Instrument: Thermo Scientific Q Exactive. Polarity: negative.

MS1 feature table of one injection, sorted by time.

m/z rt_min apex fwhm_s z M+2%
893.949 17.37 1.8e5 2 - -
628.967 17.37 1.6e5 3 - -
846.028 17.37 1.5e5 4 - -
815.016 17.37 1.5e5 3 - -
562.475 17.37 1.2e5 4 - -
942.940 17.37 4.5e5 4 - -
718.466 17.37 4.2e5 3 - -
759.467 17.37 4.0e5 2 2 -
181.087 17.37 2.6e5 22 - -
736.005 17.37 2.6e5 6 - -
635.962 17.38 6.2e5 6 - -
665.484 17.38 5.3e5 5 2 -
919.980 17.38 4.3e5 2 - -
733.014 17.38 2.7e5 3 - -
125.993 17.38 1.3e5 5 - -
487.002 17.38 7.7e5 6 - -
116.972 17.38 7.2e5 6 - -
602.976 17.38 7.1e5 3 - -
224.015 17.38 6.1e5 10 - -
569.006 17.38 5.9e5 5 - -
713.970 17.38 4.1e5 2 2 -
142.075 17.38 3.5e5 4 - -
800.468 17.38 3.4e5 4 2 -
639.955 17.38 3.4e5 1 - -
643.978 17.38 3.2e5 4 - -
814.016 17.38 3.0e5 3 - -
653.504 17.38 2.9e5 2 - -
681.958 17.38 2.7e5 3 - -
155.033 17.39 4.3e5 4 - -
141.067 17.39 3.7e5 5 - -
631.967 17.39 3.6e5 5 2 -
505.471 17.39 1.5e5 4 - -
758.967 17.39 5.6e5 5 1 -
583.481 17.39 4.2e5 6 - -
624.982 17.39 2.8e5 3 - -
573.956 17.39 1.1e5 3 - -
676.964 17.40 8.3e5 4 - -
717.965 17.40 7.3e5 4 - -
852.950 17.40 5.0e5 4 - -
860.937 17.40 4.5e5 3 - -
